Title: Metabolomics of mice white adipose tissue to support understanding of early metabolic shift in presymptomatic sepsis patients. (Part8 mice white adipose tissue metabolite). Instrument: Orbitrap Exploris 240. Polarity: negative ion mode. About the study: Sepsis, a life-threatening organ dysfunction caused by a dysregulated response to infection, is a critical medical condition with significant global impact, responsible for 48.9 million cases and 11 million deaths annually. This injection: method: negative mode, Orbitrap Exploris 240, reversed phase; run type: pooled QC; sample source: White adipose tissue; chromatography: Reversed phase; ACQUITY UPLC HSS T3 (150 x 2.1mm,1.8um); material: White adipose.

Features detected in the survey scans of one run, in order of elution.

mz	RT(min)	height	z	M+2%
193.997	11.96	3.1e4	-	-
679.704	11.97	3.4e4	-	-
257.920	11.98	4.2e4	-	-
690.749	11.98	3.4e4	-	-
516.823	11.98	3.3e4	-	-
244.884	11.99	3.4e4	-	-
101.981	11.99	3.4e4	-	-
452.923	12.00	4.0e4	-	-
218.868	12.00	3.9e4	-	-
372.901	12.00	3.7e4	-	-
209.923	12.02	9.6e4	-	-
738.767	12.02	5.2e4	-	-
305.870	12.02	4.0e4	-	-
285.853	12.02	3.3e4	-	-
356.130	12.03	5.3e4	-	-
214.880	12.03	3.7e4	-	-
556.720	12.03	3.6e4	-	-
266.897	12.04	4.3e4	-	-
176.949	12.04	3.5e4	-	-
343.893	12.04	3.5e4	-	-
330.899	12.04	3.2e4	-	-
102.934	12.05	8.4e4	-	-
617.768	12.05	3.8e4	-	-
672.780	12.06	4.9e4	-	-
218.952	12.06	4.0e4	-	-
123.911	12.06	3.8e4	-	-
271.874	12.07	3.5e4	-	-
262.858	12.07	3.3e4	-	-
237.959	12.08	3.6e4	-	-
417.849	12.08	3.2e4	-	-
219.951	12.09	1.0e5	-	-
260.917	12.09	4.6e4	-	-
306.908	12.09	3.6e4	-	-
582.881	12.09	3.6e4	-	-
766.694	12.09	3.5e4	-	-
264.889	12.09	3.5e4	-	-
164.895	12.09	3.3e4	-	-
102.934	12.10	8.2e4	-	-
162.933	12.10	4.3e4	-	-
260.902	12.10	4.0e4	-	-
131.944	12.10	3.6e4	-	-
357.922	12.10	3.6e4	-	-
132.923	12.10	3.3e4	-	-
579.813	12.10	3.3e4	-	-
657.716	12.10	3.2e4	-	-
463.890	12.12	3.8e4	-	-
611.717	12.12	3.6e4	-	-
455.786	12.12	3.4e4	-	-
324.908	12.12	3.3e4	-	-
189.940	12.12	3.3e4	-	-
530.792	12.12	3.3e4	-	-
474.192	12.13	5.5e4	-	-
209.919	12.13	4.4e4	-	-
489.825	12.14	5.1e4	-	-
124.891	12.14	4.2e4	-	-
223.951	12.14	3.3e4	-	-
182.902	12.15	4.0e4	-	-
119.033	12.15	3.6e4	-	-
507.876	12.15	3.6e4	-	-
223.901	12.16	1.2e5	-	-
219.951	12.16	8.9e4	-	-
518.831	12.16	5.7e4	-	-
515.823	12.16	4.8e4	-	-
208.977	12.16	4.0e4	-	-
251.938	12.16	4.0e4	-	-
136.906	12.16	3.7e4	-	-
384.874	12.16	3.7e4	-	-
679.705	12.16	3.3e4	-	-
474.781	12.17	4.4e4	-	-
302.874	12.17	3.9e4	-	-
101.981	12.17	3.7e4	-	-
147.942	12.17	3.7e4	-	-
330.899	12.17	3.4e4	-	-
483.792	12.17	3.2e4	-	-
212.921	12.18	5.2e4	-	-
241.914	12.18	4.4e4	-	-
141.936	12.18	4.0e4	-	-
216.870	12.18	3.7e4	-	-
248.922	12.18	3.4e4	-	-
462.878	12.19	7.0e4	-	-
257.920	12.19	5.1e4	-	-
624.755	12.19	4.4e4	-	-
178.904	12.19	3.4e4	-	-
202.929	12.19	3.2e4	-	-
598.854	12.20	4.0e4	-	-
285.853	12.20	3.7e4	-	-
166.994	12.20	3.6e4	-	-
355.849	12.21	3.5e4	-	-
204.974	12.22	4.0e4	-	-
678.797	12.22	3.5e4	-	-
690.749	12.22	3.2e4	-	-
309.857	12.25	4.1e4	-	-
264.889	12.25	3.5e4	-	-
199.899	12.26	5.5e4	-	-
539.826	12.26	3.5e4	-	-
215.862	12.26	3.1e4	-	-
146.884	12.27	3.6e4	-	-
114.949	12.27	3.2e4	-	-
203.074	12.28	4.0e4	-	-
231.871	12.28	3.8e4	-	-
756.740	12.28	3.7e4	-	-
330.827	12.28	3.5e4	-	-
159.887	12.29	4.8e4	-	-
191.946	12.29	3.3e4	-	-
522.776	12.29	3.2e4	-	-
766.694	12.30	3.3e4	-	-
223.901	12.32	1.1e5	-	-
483.791	12.32	4.2e4	-	-
594.838	12.32	4.0e4	-	-
667.705	12.32	3.4e4	-	-
288.937	12.33	4.8e4	-	-
538.801	12.33	4.4e4	-	-
274.960	12.35	4.5e4	-	-
181.907	12.35	3.7e4	-	-
348.839	12.35	3.6e4	-	-
344.864	12.35	3.2e4	-	-
126.905	12.35	3.2e4	-	-
306.859	12.36	3.2e4	-	-
251.938	12.37	3.2e4	-	-
488.808	12.37	3.1e4	-	-
582.882	12.38	4.0e4	-	-
228.897	12.38	3.5e4	-	-
251.914	12.38	3.2e4	-	-
187.873	12.38	3.2e4	-	-
672.780	12.39	4.3e4	-	-
102.934	12.40	8.5e4	-	-
464.164	12.40	3.9e4	-	-
218.952	12.40	3.8e4	-	-
193.997	12.40	3.1e4	-	-
219.951	12.41	1.1e5	-	-
233.890	12.41	4.9e4	-	-
507.876	12.41	3.7e4	-	-
157.863	12.41	3.6e4	-	-
276.896	12.41	3.4e4	-	-
394.817	12.41	3.2e4	-	-
223.951	12.42	5.0e4	-	-
530.792	12.42	3.9e4	-	-
174.952	12.42	3.3e4	-	-
209.919	12.43	4.3e4	-	-
598.855	12.44	4.5e4	-	-
463.890	12.44	3.3e4	-	-
189.889	12.45	4.3e4	-	-
141.936	12.45	3.5e4	-	-
102.934	12.47	7.8e4	-	-
104.929	12.47	4.9e4	-	-
617.768	12.47	3.9e4	-	-
556.720	12.47	3.8e4	-	-
454.135	12.47	3.3e4	-	-
414.851	12.48	3.9e4	-	-
482.811	12.48	3.7e4	-	-
318.872	12.48	3.3e4	-	-
219.950	12.49	9.6e4	-	-
285.853	12.49	3.6e4	-	-
261.900	12.49	3.4e4	-	-
223.901	12.50	1.1e5	-	-
264.889	12.50	3.8e4	-	-
192.890	12.50	3.7e4	-	-
297.925	12.50	3.4e4	-	-
384.874	12.50	3.4e4	-	-
154.974	12.50	3.3e4	-	-
372.900	12.51	4.4e4	-	-
155.897	12.51	4.0e4	-	-
535.807	12.51	3.5e4	-	-
102.934	12.52	9.0e4	-	-
308.864	12.52	5.3e4	-	-
223.951	12.52	5.1e4	-	-
89.941	12.52	3.8e4	-	-
657.749	12.53	5.7e4	-	-
327.831	12.53	5.0e4	-	-
101.981	12.53	3.6e4	-	-
404.954	12.53	3.5e4	-	-
191.946	12.53	3.4e4	-	-
201.866	12.53	3.3e4	-	-
117.000	12.53	3.1e4	-	-
199.887	12.55	4.7e4	-	-
488.779	12.55	3.3e4	-	-
748.724	12.55	3.2e4	-	-
131.944	12.55	3.2e4	-	-
248.922	12.55	3.2e4	-	-
102.933	12.56	6.5e4	-	-
250.884	12.56	4.8e4	-	-
147.935	12.56	3.8e4	-	-
178.949	12.56	3.2e4	-	-
407.879	12.57	3.8e4	-	-
365.884	12.57	3.6e4	-	-
100.953	12.57	3.5e4	-	-
557.871	12.59	4.2e4	-	-
616.768	12.61	3.4e4	-	-
147.942	12.61	3.2e4	-	-
141.936	12.62	3.2e4	-	-
398.887	12.62	3.2e4	-	-
146.884	12.62	3.2e4	-	-
611.717	12.63	4.4e4	-	-
669.749	12.63	4.2e4	-	-
244.884	12.63	3.2e4	-	-
223.901	12.64	1.2e5	-	-
219.951	12.64	1.0e5	-	-
102.934	12.64	9.3e4	-	-
209.919	12.64	5.0e4	-	-
305.870	12.64	3.6e4	-	-
582.881	12.64	3.1e4	-	-
175.961	12.65	5.1e4	-	-
251.938	12.65	4.5e4	-	-
191.946	12.65	3.7e4	-	-
325.907	12.65	3.7e4	-	-
550.799	12.65	3.6e4	-	-
657.717	12.65	3.5e4	-	-
191.932	12.66	6.0e4	-	-
598.855	12.66	4.0e4	-	-
172.894	12.67	4.3e4	-	-
186.114	12.67	3.3e4	-	-
418.846	12.67	3.2e4	-	-
186.934	12.67	3.2e4	-	-
83.931	12.68	4.4e4	-	-
284.878	12.68	4.3e4	-	-
147.947	12.68	3.9e4	-	-
222.841	12.68	3.8e4	-	-
171.947	12.68	3.8e4	-	-
452.923	12.68	3.5e4	-	-
463.889	12.68	3.5e4	-	-
174.926	12.70	4.6e4	-	-
594.838	12.71	3.3e4	-	-
414.851	12.71	3.2e4	-	-
218.868	12.71	3.1e4	-	-
530.792	12.72	4.2e4	-	-
266.896	12.72	4.0e4	-	-
756.740	12.73	4.2e4	-	-
860.678	12.73	3.8e4	-	-
507.876	12.74	3.8e4	-	-
333.864	12.74	3.7e4	-	-
451.808	12.74	3.5e4	-	-
146.884	12.74	3.4e4	-	-
320.834	12.74	3.4e4	-	-
204.974	12.74	3.2e4	-	-
654.806	12.75	4.9e4	-	-
538.826	12.75	4.0e4	-	-
327.906	12.75	3.6e4	-	-
679.705	12.75	3.4e4	-	-
223.901	12.77	1.0e5	-	-
142.929	12.77	4.0e4	-	-
162.934	12.77	3.9e4	-	-
131.944	12.77	3.8e4	-	-
302.874	12.77	3.8e4	-	-
778.711	12.77	3.7e4	-	-
285.853	12.77	3.7e4	-	-
257.920	12.77	3.7e4	-	-
187.098	12.77	3.3e4	-	-
219.951	12.79	1.1e5	-	-
342.854	12.79	3.6e4	-	-
276.896	12.79	3.4e4	-	-
141.868	12.79	3.2e4	-	-
553.877	12.79	3.1e4	-	-
624.754	12.81	4.5e4	-	-
324.908	12.81	3.7e4	-	-
176.949	12.81	3.4e4	-	-
119.033	12.81	3.2e4	-	-
118.993	12.82	4.7e4	-	-
468.816	12.82	4.3e4	-	-
766.696	12.82	3.5e4	-	-
306.908	12.82	3.4e4	-	-
228.897	12.83	3.6e4	-	-
158.893	12.84	3.2e4	-	-
236.920	12.84	3.2e4	-	-
594.839	12.85	3.5e4	-	-
256.921	12.85	3.3e4	-	-
346.864	12.86	4.5e4	-	-
518.831	12.86	4.4e4	-	-
330.899	12.86	3.5e4	-	-
155.897	12.86	3.5e4	-	-
507.835	12.86	3.3e4	-	-
102.934	12.87	7.9e4	-	-
147.939	12.87	4.6e4	-	-
365.884	12.87	4.3e4	-	-
189.889	12.87	3.2e4	-	-
297.925	12.88	3.9e4	-	-
372.901	12.88	3.9e4	-	-
517.779	12.88	3.9e4	-	-
624.708	12.88	3.7e4	-	-
522.776	12.88	3.3e4	-	-
616.768	12.88	3.3e4	-	-
130.984	12.88	3.1e4	-	-
87.925	12.89	4.5e4	-	-
414.851	12.89	3.5e4	-	-
318.891	12.89	3.2e4	-	-
606.787	12.89	3.2e4	-	-
102.933	12.90	6.8e4	-	-
206.855	12.90	4.5e4	-	-
116.907	12.90	3.7e4	-	-
450.842	12.90	3.5e4	-	-
426.829	12.91	5.1e4	-	-
363.882	12.91	3.5e4	-	-
538.801	12.91	3.3e4	-	-
181.907	12.91	3.3e4	-	-
340.203	12.91	3.2e4	-	-
219.950	12.93	7.6e4	-	-
191.946	12.93	3.2e4	-	-
223.901	12.94	1.3e5	-	-
200.859	12.94	1.2e5	-	-
175.962	12.94	6.5e4	-	-
127.942	12.94	5.4e4	-	-
143.932	12.94	5.0e4	-	-
241.914	12.94	4.8e4	-	-
201.867	12.94	4.2e4	-	-
290.890	12.94	3.7e4	-	-
452.923	12.94	3.4e4	-	-
294.880	12.95	3.8e4	-	-
174.952	12.95	3.3e4	-	-
102.934	12.96	7.0e4	-	-
327.906	12.96	3.8e4	-	-
495.791	12.96	3.4e4	-	-
320.834	12.96	3.4e4	-	-
611.717	12.96	3.3e4	-	-
178.904	12.98	3.4e4	-	-
538.826	12.98	3.1e4	-	-
550.800	12.99	3.9e4	-	-
464.803	12.99	3.9e4	-	-
328.890	12.99	3.4e4	-	-
407.879	12.99	3.3e4	-	-
487.170	13.00	3.9e4	-	-
454.135	13.01	1.4e5	1	63
464.164	13.01	1.3e5	1	30
474.192	13.01	7.7e4	-	-
536.166	13.01	3.9e4	-	-
321.872	13.01	3.7e4	-	-
305.910	13.01	3.2e4	-	-
477.141	13.02	6.3e4	-	-
747.692	13.02	5.3e4	-	-
766.053	13.02	4.7e4	-	-
519.778	13.02	4.4e4	-	-
274.960	13.02	4.2e4	-	-
141.936	13.02	3.3e4	-	-
579.813	13.02	3.3e4	-	-
164.896	13.02	3.2e4	-	-
206.855	13.04	4.5e4	-	-
231.871	13.04	4.0e4	-	-
624.708	13.04	3.8e4	-	-
344.864	13.04	3.3e4	-	-
219.951	13.05	9.9e4	-	-
463.890	13.06	4.0e4	-	-
192.890	13.06	3.5e4	-	-
204.974	13.06	3.2e4	-	-
101.981	13.07	3.2e4	-	-
223.901	13.08	1.0e5	-	-
357.922	13.08	4.1e4	-	-
182.902	13.09	3.8e4	-	-
203.074	13.09	3.3e4	-	-
219.951	13.10	1.2e5	-	-
535.807	13.10	4.5e4	-	-
186.934	13.10	3.8e4	-	-
246.908	13.10	3.6e4	-	-
171.947	13.10	3.4e4	-	-
176.949	13.11	3.8e4	-	-
507.876	13.11	3.6e4	-	-
262.858	13.11	3.2e4	-	-
223.901	13.12	1.2e5	-	-
145.925	13.12	3.8e4	-	-
437.814	13.12	3.6e4	-	-
89.941	13.13	3.8e4	-	-
641.777	13.13	3.4e4	-	-
722.794	13.13	3.2e4	-	-
218.868	13.13	3.2e4	-	-
216.870	13.14	3.4e4	-	-
539.826	13.14	3.2e4	-	-
102.934	13.16	6.0e4	-	-
309.857	13.16	4.5e4	-	-
162.934	13.16	4.4e4	-	-
318.891	13.16	3.5e4	-	-
690.749	13.17	3.6e4	-	-
654.806	13.18	5.1e4	-	-
306.908	13.18	3.3e4	-	-
186.114	13.18	3.1e4	-	-
257.920	13.19	4.0e4	-	-
530.792	13.19	3.9e4	-	-
305.870	13.19	3.3e4	-	-
219.951	13.21	1.2e5	-	-
124.891	13.21	5.0e4	-	-
318.798	13.21	4.2e4	-	-
346.864	13.21	4.1e4	-	-
182.902	13.21	3.6e4	-	-
285.853	13.22	3.5e4	-	-
468.816	13.22	3.5e4	-	-
256.921	13.22	3.2e4	-	-
672.780	13.23	3.9e4	-	-
294.880	13.24	3.5e4	-	-
561.866	13.24	3.4e4	-	-
214.926	13.24	3.2e4	-	-
102.934	13.25	8.4e4	-	-
384.874	13.25	3.3e4	-	-
209.919	13.26	3.8e4	-	-
251.938	13.26	3.5e4	-	-
262.858	13.26	3.4e4	-	-
514.820	13.26	3.3e4	-	-
178.904	13.28	3.5e4	-	-
189.940	13.28	3.2e4	-	-
147.942	13.29	3.3e4	-	-
306.859	13.29	3.3e4	-	-
250.884	13.31	4.8e4	-	-
276.896	13.31	4.3e4	-	-
327.906	13.31	3.4e4	-	-
314.849	13.32	3.2e4	-	-
